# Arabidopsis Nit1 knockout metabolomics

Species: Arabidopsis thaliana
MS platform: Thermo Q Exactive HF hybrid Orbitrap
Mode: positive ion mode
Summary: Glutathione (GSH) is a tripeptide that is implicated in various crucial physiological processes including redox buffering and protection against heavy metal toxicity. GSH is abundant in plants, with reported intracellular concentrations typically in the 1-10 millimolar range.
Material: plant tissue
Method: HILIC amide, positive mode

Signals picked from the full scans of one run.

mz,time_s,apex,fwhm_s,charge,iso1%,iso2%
381.114,182,3.9e6,7,-,-,-
176.038,182,3.1e6,10,1,6,-
346.077,182,3.1e6,9,1,15,-
369.118,182,2.8e6,7,1,18,-
129.102,182,2.2e6,8,1,7,-
124.087,182,2.2e6,9,1,9,-
296.171,182,2.0e6,7,1,12,-
781.557,182,1.8e6,6,-,-,-
778.539,182,1.5e6,5,1,45,-
756.554,182,1.4e6,5,1,53,-
99.081,182,1.3e6,5,-,-,-
143.056,182,1.1e6,4,-,-,-
197.117,182,1.1e6,7,-,-,-
142.050,182,1.1e6,5,-,-,-
223.133,182,1.0e6,5,-,-,-
210.087,182,1.0e6,9,-,-,-
97.076,182,3.0e6,3,-,-,-
406.245,182,2.5e6,5,1,25,-
758.569,182,2.1e6,7,1,55,-
328.197,182,1.8e6,3,1,18,-
192.069,182,1.7e6,3,-,-,-
241.144,182,1.6e6,4,1,12,-
114.091,182,1.4e6,2,-,-,-
114.055,182,1.2e6,4,-,-,-
143.082,182,1.2e6,6,-,-,-
180.102,182,1.2e6,2,-,-,-
128.107,183,2.5e6,2,-,-,-
148.114,183,1.1e6,2,-,-,-
102.821,184,3.3e6,5,-,-,-
112.157,184,1.2e6,2,-,-,-
279.259,184,3.4e6,2,-,-,-
105.416,184,3.4e6,3,-,-,-
103.816,184,1.9e6,6,-,-,-
104.399,184,1.8e6,5,-,-,-
416.442,184,2.5e6,5,-,-,-
416.423,184,2.4e6,5,-,-,-
108.132,185,4.2e6,4,-,-,-
103.815,185,1.7e6,6,-,-,-
241.143,187,1.3e6,3,-,-,-
133.079,188,5.0e6,3,-,-,-
102.103,188,1.3e6,2,-,-,-
120.084,188,2.6e6,3,-,-,-
310.150,189,3.3e6,4,1,13,-
127.039,189,3.3e6,2,-,-,-
782.569,189,1.9e6,10,1,35,23
778.539,189,1.8e6,10,-,-,-
278.124,189,1.7e6,9,-,-,-
161.133,189,1.7e6,6,-,-,-
346.077,189,1.5e6,9,1,19,-
445.255,189,1.2e6,4,-,-,-
426.176,189,1.1e6,8,-,-,-
503.191,189,1.0e6,9,1,31,-
293.123,189,9.9e5,4,-,-,-
390.176,189,9.6e5,4,-,-,-
369.118,189,6.6e6,9,1,18,4
145.050,189,5.4e6,2,1,8,-
780.554,189,2.7e6,11,1,42,-
129.102,189,2.7e6,4,-,-,-
758.569,189,2.4e6,11,-,-,-
268.264,189,2.3e6,2,1,19,-
163.075,189,1.9e6,5,-,-,-
381.114,189,1.7e6,9,1,17,-
193.086,189,1.7e6,5,1,8,-
224.077,189,1.5e6,10,-,-,-
296.171,189,1.4e6,11,-,-,-
165.128,189,1.0e6,5,-,-,-
85.029,190,5.6e6,3,1,7,-
180.087,190,3.9e6,8,-,-,-
97.029,190,3.1e6,2,-,-,-
373.128,190,1.7e6,9,1,22,-
242.087,190,1.4e6,11,-,-,-
369.191,190,9.6e5,8,-,-,-
261.074,190,1.2e6,9,-,-,-
245.100,190,9.7e5,9,-,-,-
99.092,192,3.5e6,3,-,-,-
210.097,192,1.7e6,5,-,-,-
175.060,193,5.6e6,6,1,8,-
130.065,193,1.8e6,7,-,-,-
166.070,193,1.0e6,9,-,-,-
204.087,193,9.8e5,8,-,-,-
145.050,193,5.9e6,8,-,-,-
97.029,193,3.7e6,8,-,-,-
88.076,193,3.3e6,4,1,3,-
163.060,193,3.3e6,9,1,10,-
114.103,193,2.2e6,3,-,-,-
172.060,193,1.0e6,7,-,-,-
109.029,193,1.0e6,9,-,-,-
223.118,193,8.4e6,12,1,10,-
174.103,193,7.8e6,3,1,11,-
127.039,193,3.0e6,9,1,8,-
196.097,194,1.3e6,3,-,-,-
130.050,194,8.6e6,9,-,-,-
354.068,194,7.0e6,8,1,16,-
105.110,194,3.4e6,4,-,-,-
119.053,194,2.7e6,8,-,-,-
486.234,194,1.6e6,2,1,33,-
115.087,194,1.5e6,2,-,-,-
223.133,194,1.5e6,10,-,-,-
454.207,194,1.3e6,3,-,-,-
99.081,194,1.3e6,10,-,-,-
92.037,194,1.2e6,3,-,-,-
302.124,194,1.0e6,6,-,-,-
406.244,195,4.3e6,9,1,23,-
176.038,195,3.5e6,26,-,-,-
756.554,195,2.9e6,10,1,44,-
227.164,195,2.3e6,8,-,-,-
191.143,195,2.3e6,11,-,-,-
372.129,195,2.0e6,5,-,-,-
142.050,195,1.8e6,10,-,-,-
393.059,195,1.4e6,6,-,-,-
400.161,195,1.3e6,5,1,20,-
83.086,195,1.3e6,3,-,-,-
759.573,195,1.1e6,11,1,32,-
366.212,195,1.1e6,6,-,-,-
200.092,195,9.9e5,9,-,-,-
83.060,195,2.7e6,3,-,-,-
286.274,195,1.2e6,2,-,-,-
69.045,196,3.6e6,2,-,-,-
151.042,197,5.7e6,6,1,6,7
418.207,197,1.9e6,9,1,18,-
100.076,197,8.2e6,2,-,-,-
133.032,197,6.4e6,7,1,4,-
171.149,197,1.6e6,3,-,-,-
158.027,199,5.3e6,5,1,9,-
85.028,200,3.2e6,3,-,-,-
129.102,200,6.5e6,4,1,7,-
184.097,200,3.9e6,3,1,6,-
225.086,200,2.5e6,8,-,-,-
221.116,200,2.3e6,4,-,-,-
85.076,200,2.3e6,3,-,-,-
90.055,200,1.6e6,6,-,-,-
100.076,200,7.3e6,5,-,-,-
95.086,201,3.5e6,4,-,-,-
91.054,201,2.1e6,9,-,-,-
150.058,201,1.9e6,8,-,-,-
86.060,201,1.6e6,7,-,-,-
795.232,201,1.3e6,7,1,43,-
224.068,201,9.5e5,4,-,-,-
386.121,202,8.6e6,8,-,-,-
175.039,202,5.4e6,7,-,-,-
409.111,202,5.3e6,8,-,-,-
432.187,202,4.5e6,8,1,23,-
364.088,202,4.3e6,7,1,18,-
147.044,202,3.6e6,7,-,-,-
347.061,202,2.0e6,7,-,-,-
139.075,202,1.7e6,7,-,-,-
194.121,202,9.8e5,2,-,-,-
95.086,204,4.7e6,2,-,-,-
227.080,204,4.1e6,8,1,10,-
225.063,204,3.3e6,8,-,-,-
119.049,204,2.0e6,8,-,-,-
305.150,204,1.7e6,24,-,-,-
207.054,204,1.6e6,7,-,-,-
123.117,204,1.3e6,5,-,-,-
410.114,204,1.1e6,7,-,-,-
192.042,204,9.6e5,8,-,-,-
207.077,204,1.0e6,4,-,-,-
133.032,204,1.9e6,2,-,-,-
104.071,205,3.5e6,2,-,-,-
174.076,205,3.1e6,10,1,12,-
174.113,205,1.9e6,7,1,14,-
189.128,206,7.1e6,9,1,16,-
95.086,206,5.8e6,5,1,8,-
378.176,206,5.1e6,7,1,18,-
135.117,206,5.0e6,7,1,11,-
149.096,206,4.2e6,7,1,11,-
445.255,206,4.1e6,7,1,26,-
282.155,206,3.6e6,6,1,12,-
353.192,206,2.9e6,6,1,16,-
425.157,206,2.7e6,7,1,29,11
328.197,206,2.2e6,7,1,19,-
432.259,206,2.1e6,6,1,25,-
123.081,206,1.8e6,7,1,8,-
179.143,206,1.4e6,7,-,-,-
111.055,206,1.3e6,25,-,-,-
139.058,206,1.3e6,8,-,-,-
163.112,206,3.6e6,7,1,11,-
161.133,206,3.3e6,7,1,16,-
119.086,206,1.9e6,7,1,7,-
113.060,206,1.5e6,7,-,-,-
147.117,206,1.2e6,7,-,-,-
199.097,206,1.1e6,6,-,-,-
127.087,206,1.0e6,3,-,-,-
151.075,206,1.0e6,7,-,-,-
118.065,208,3.8e6,22,1,11,-
139.050,208,2.7e6,6,-,-,-
162.076,208,2.4e6,6,1,8,-
120.045,208,2.3e6,6,-,-,-
381.114,208,1.9e6,9,-,-,-
209.117,208,1.6e6,7,-,-,-
144.066,208,1.4e6,7,-,-,-
192.066,208,1.2e6,6,-,-,-
196.064,208,1.2e6,45,-,-,-
165.128,208,1.2e6,7,-,-,-
181.086,208,1.0e6,7,-,-,-
126.055,208,1.0e6,8,-,-,-
163.042,208,9.6e5,5,-,-,-
95.086,209,5.6e6,5,-,-,-
104.107,209,5.3e6,9,-,-,-
346.077,209,1.5e6,10,-,-,-
